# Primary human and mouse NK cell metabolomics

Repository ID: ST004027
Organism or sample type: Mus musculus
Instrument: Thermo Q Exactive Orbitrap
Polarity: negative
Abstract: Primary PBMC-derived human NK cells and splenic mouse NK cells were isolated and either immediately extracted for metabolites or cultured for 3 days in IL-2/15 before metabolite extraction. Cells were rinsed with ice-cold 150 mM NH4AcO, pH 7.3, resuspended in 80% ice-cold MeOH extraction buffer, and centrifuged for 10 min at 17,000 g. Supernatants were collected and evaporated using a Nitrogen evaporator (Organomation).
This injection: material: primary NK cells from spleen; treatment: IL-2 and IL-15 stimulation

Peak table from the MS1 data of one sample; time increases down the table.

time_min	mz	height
24.73	435.106	3.6e4
24.73	337.906	3.0e4
24.73	283.155	2.0e4
24.73	99.032	1.7e4
24.73	281.151	1.5e4
24.76	421.008	2.4e4
24.76	334.166	2.0e4
24.76	285.207	1.9e4
24.76	111.044	1.6e4
24.76	415.233	1.5e4
24.76	339.904	1.5e4
24.76	312.161	1.5e4
24.76	191.092	1.4e4
24.76	144.936	1.4e4
24.76	120.971	1.3e4
24.80	258.921	4.5e4
24.80	245.103	2.6e4
24.84	247.119	1.9e4
24.84	275.092	1.8e4
24.84	343.166	1.5e4
24.84	133.050	1.4e4
24.88	231.124	3.8e4
24.88	277.931	1.9e4
24.88	307.166	1.8e4
24.88	312.145	1.4e4
24.88	211.108	1.4e4
24.88	166.022	1.3e4
24.92	241.181	2.1e4
24.92	163.061	2.0e4
24.92	248.960	1.9e4
24.92	287.150	1.8e4
24.92	198.076	1.8e4
24.92	129.018	1.7e4
24.92	92.021	1.5e4
24.92	146.987	1.3e4
24.92	345.192	1.3e4
24.96	410.042	2.8e4
24.96	188.071	1.9e4
24.96	234.158	1.9e4
24.96	271.228	1.8e4
24.96	257.176	1.7e4
25.00	184.952	3.7e4
25.00	244.127	2.5e4
25.00	249.970	2.5e4
25.00	343.176	1.8e4
25.00	258.114	1.8e4
25.00	130.094	1.4e4
25.04	197.081	3.8e4
25.04	271.192	2.8e4
25.04	146.053	1.9e4
25.04	125.096	1.6e4
25.04	229.071	1.6e4
25.04	153.055	1.5e4
25.04	329.234	1.3e4
25.07	210.000	4.7e4
25.07	318.164	2.0e4
25.07	242.103	1.7e4
25.07	199.019	1.6e4
25.11	197.957	2.0e4
25.11	127.076	2.0e4
25.11	330.291	1.7e4
25.11	331.000	1.7e4
25.11	317.124	1.6e4
25.11	371.161	1.5e4
25.11	299.114	1.5e4
25.11	235.953	1.2e4
25.15	101.063	2.5e4
25.15	283.119	2.1e4
25.15	179.979	2.0e4
25.15	170.118	1.8e4
25.19	312.161	2.0e4
25.19	259.082	1.9e4
25.19	124.001	1.9e4
25.19	144.999	1.5e4
25.19	101.032	1.2e4
25.23	137.027	2.3e4
25.23	90.027	2.2e4
25.23	158.053	1.8e4
25.23	396.133	1.7e4
25.23	345.155	1.5e4
25.23	172.069	1.4e4
25.23	285.271	1.2e4
25.26	99.009	3.7e4
25.26	184.954	2.6e4
25.26	229.072	1.6e4
25.26	175.097	1.5e4
25.26	100.039	1.4e4
25.26	134.935	1.3e4
25.31	653.049	2.3e4
25.31	396.169	2.0e4
25.31	273.171	1.7e4
25.31	193.050	1.6e4
25.31	221.154	1.5e4
25.31	122.024	1.5e4
25.31	194.118	1.2e4
25.34	91.077	2.3e4
25.34	389.218	1.9e4
25.34	327.181	1.8e4
25.38	313.239	1.7e4
25.38	281.151	1.4e4
25.38	242.103	1.3e4
25.42	194.082	1.8e4
25.42	144.037	1.5e4
25.42	97.065	1.4e4
25.42	139.039	1.1e4
25.46	345.192	1.8e4
25.46	223.108	1.7e4
25.46	135.029	1.6e4
25.46	164.954	1.5e4
25.46	343.213	1.4e4
25.46	185.029	1.2e4
25.46	122.025	1.2e4
25.50	244.119	1.7e4
25.50	289.166	1.5e4
25.50	116.079	1.3e4
25.50	565.996	1.2e4
25.50	203.056	1.2e4
25.54	189.076	1.9e4
25.54	174.954	1.8e4
25.54	319.176	1.1e4
25.57	94.976	2.7e4
25.57	312.145	1.4e4
25.57	117.928	1.4e4
25.61	402.192	2.3e4
25.61	293.161	2.3e4
25.61	183.033	2.2e4
25.61	133.944	1.8e4
25.61	179.071	1.7e4
25.61	181.086	1.6e4
25.61	337.898	1.6e4
25.61	178.054	1.1e4
25.65	182.896	3.4e4
25.65	166.046	3.0e4
25.65	101.056	3.0e4
25.65	419.186	2.5e4
25.65	144.999	1.4e4
25.65	200.092	1.4e4
25.65	502.222	1.3e4
25.69	94.983	2.7e4
25.69	101.063	2.7e4
25.69	283.119	2.0e4
25.69	653.049	1.6e4
25.69	155.090	1.5e4
25.69	194.939	1.5e4
25.73	465.154	2.8e4
25.73	294.135	2.4e4
25.73	248.998	2.4e4
25.73	366.035	2.4e4
25.73	315.181	1.8e4
25.73	220.146	1.7e4
25.73	71.013	1.5e4
25.73	351.145	1.5e4
25.73	191.107	1.4e4
25.73	225.124	1.3e4
25.73	277.931	1.2e4
25.77	249.149	1.8e4
25.77	431.229	1.4e4
25.77	138.055	1.3e4
25.77	197.020	1.1e4
25.80	242.103	2.1e4
25.80	111.044	1.3e4
25.80	97.065	1.0e4
25.84	165.040	2.5e4
25.84	135.029	2.0e4
25.84	223.109	1.7e4
25.84	299.114	1.7e4
25.84	189.076	1.7e4
25.84	257.120	1.6e4
25.84	285.207	1.5e4
25.84	307.140	1.5e4
25.84	143.915	1.3e4
25.84	182.980	1.2e4
25.88	285.171	2.0e4
25.88	191.071	1.8e4
25.88	207.066	1.4e4
25.88	273.171	1.4e4
25.88	125.096	1.3e4
25.88	167.071	1.2e4
25.92	99.009	4.2e4
25.92	247.155	2.1e4
25.92	318.164	1.6e4
25.92	186.157	1.5e4
25.96	166.061	3.2e4
25.96	391.197	2.4e4
25.96	234.158	1.5e4
25.96	146.987	1.4e4
25.96	186.965	1.4e4
26.00	503.207	2.1e4
26.00	264.161	1.8e4
26.00	221.154	1.7e4
26.00	339.171	1.3e4
26.00	249.977	1.2e4
26.00	206.082	9.9e3
26.04	269.140	2.1e4
26.04	133.086	2.0e4
26.04	241.181	1.5e4
26.07	450.021	1.8e4
26.07	257.176	1.6e4
26.07	319.176	1.2e4
26.07	341.196	1.2e4
26.07	297.134	1.2e4
26.11	94.976	2.4e4
26.11	266.151	1.9e4
26.11	144.037	1.7e4
26.11	153.055	1.7e4
26.11	212.092	1.5e4
26.11	101.087	1.4e4
26.11	255.087	1.4e4
26.11	311.114	1.3e4
26.11	186.084	1.3e4
26.15	167.053	2.6e4
26.15	112.022	1.8e4
26.15	303.145	1.5e4
26.15	225.124	1.4e4
26.15	146.053	1.3e4
26.15	219.066	1.2e4
26.15	132.966	1.1e4
26.19	193.050	1.9e4
26.19	186.998	1.3e4
26.19	307.140	1.2e4
26.23	123.901	2.5e4
26.23	74.024	2.0e4
26.27	271.155	1.8e4
26.27	178.087	1.6e4
26.27	138.055	1.3e4
26.31	183.032	2.8e4
26.31	101.056	2.7e4
26.31	166.048	2.5e4
26.31	402.192	1.8e4
26.31	287.114	1.6e4
26.35	175.097	1.3e4
26.35	234.158	1.1e4
26.38	244.119	1.2e4
26.42	101.032	1.5e4
26.42	244.127	1.3e4
26.42	403.197	1.1e4
26.42	165.996	1.1e4
26.42	339.200	9.9e3
26.46	166.061	3.5e4
26.46	327.181	1.8e4
26.46	371.161	1.5e4
26.46	186.113	1.3e4
26.46	303.181	1.3e4
26.46	197.020	1.1e4
26.46	138.943	1.1e4
26.46	94.954	9.8e3
26.50	512.524	2.4e4
26.50	313.129	1.8e4
26.50	297.134	1.8e4
26.50	318.164	1.7e4
26.50	299.259	1.5e4
26.54	184.952	3.9e4
26.54	182.895	3.6e4
26.54	166.046	3.3e4
26.54	79.956	2.1e4
26.54	461.160	2.0e4
26.54	253.119	1.6e4
26.54	194.082	1.4e4
26.54	285.207	1.3e4
26.54	337.898	1.1e4
26.58	99.044	3.0e4
26.58	91.078	1.8e4
26.58	161.045	1.7e4
26.58	206.082	1.6e4
26.58	307.167	1.5e4
26.58	170.118	1.5e4
26.58	228.969	1.4e4
26.58	277.120	1.0e4
26.61	481.021	2.1e4
26.61	122.032	1.9e4
26.61	174.954	1.5e4
26.61	281.151	1.5e4
26.61	95.024	1.3e4
26.61	335.902	1.3e4
26.61	343.166	1.3e4
26.65	92.021	1.5e4
26.65	319.176	1.2e4
26.69	605.022	3.0e4
26.69	242.103	1.6e4
26.69	273.171	1.2e4
26.69	121.040	1.0e4
26.69	180.066	1.0e4
26.73	116.079	1.6e4
26.73	200.092	1.4e4
26.73	235.109	1.4e4
26.73	339.171	1.4e4
26.73	223.109	1.4e4
26.73	112.022	1.4e4
26.73	298.130	1.3e4
26.73	433.243	1.2e4
26.73	416.186	1.2e4
26.77	99.009	4.1e4
26.77	653.048	2.2e4
26.77	247.119	1.5e4
26.77	199.019	1.2e4
26.80	94.976	2.0e4
26.80	327.181	1.8e4
26.80	312.993	1.7e4
26.80	502.223	1.5e4
26.80	143.921	1.4e4
26.84	133.086	1.5e4
26.84	184.892	1.3e4
26.84	122.025	1.1e4
26.88	335.171	1.9e4
26.88	198.076	1.7e4
26.88	454.175	1.3e4
26.88	303.145	1.2e4
26.88	209.975	1.1e4
26.92	196.097	1.7e4
26.92	289.166	1.7e4
26.92	215.056	1.6e4
26.92	101.032	1.4e4
26.92	211.061	1.2e4
26.96	644.532	1.8e4
26.96	182.947	1.6e4
27.00	182.082	1.2e4
27.03	166.046	3.3e4
27.03	161.045	1.8e4
27.03	307.140	1.7e4
27.03	112.039	1.7e4
27.03	197.020	1.6e4
27.03	343.176	1.5e4
27.03	240.143	1.4e4
27.03	116.034	1.3e4
27.03	146.045	1.1e4
27.03	191.107	1.1e4
27.07	371.161	1.4e4
27.07	312.146	1.3e4
27.11	99.009	3.2e4
27.11	334.166	2.1e4
27.11	339.200	1.4e4
27.11	684.044	1.4e4
27.11	311.114	1.2e4
27.11	197.957	1.2e4
27.11	383.208	1.1e4
27.15	167.053	3.0e4
27.15	94.976	2.2e4
27.15	178.054	1.4e4
27.15	89.060	1.4e4
27.15	312.972	1.3e4
27.18	303.181	1.2e4
27.18	313.239	1.1e4
27.22	249.150	1.5e4
27.22	255.088	1.4e4
27.26	167.070	1.8e4
27.26	185.029	1.2e4
27.30	121.040	1.7e4
27.30	287.114	1.6e4
27.30	166.022	1.0e4
27.34	299.114	2.2e4
27.34	335.171	1.8e4
27.34	317.124	1.5e4
27.34	277.119	1.5e4
27.34	170.118	1.4e4
27.34	305.160	1.0e4
27.38	644.540	1.6e4
27.38	513.024	1.2e4
27.41	98.979	1.5e4
27.41	71.013	1.2e4
27.41	101.087	1.1e4
27.41	97.065	9.9e3
27.45	396.169	1.8e4
27.45	247.155	1.6e4
27.45	211.061	1.4e4
27.49	91.077	2.8e4
27.49	244.127	1.4e4
27.49	330.291	1.2e4
27.49	219.066	1.0e4
27.49	153.055	9.7e3
27.53	92.021	1.8e4
27.53	303.145	1.4e4
27.53	179.979	1.3e4
27.53	116.034	1.3e4
27.53	186.965	1.2e4
27.53	327.181	1.1e4
27.53	166.112	1.1e4
27.60	99.009	3.7e4
27.60	271.155	1.5e4
27.64	94.976	2.2e4
27.64	153.091	1.6e4
27.64	331.140	1.1e4
27.68	122.032	1.7e4
27.68	339.171	1.5e4
27.72	124.001	1.8e4
27.72	303.181	1.1e4
27.75	275.935	1.2e4
27.75	249.077	1.0e4
27.80	684.052	1.9e4
27.80	203.056	1.1e4
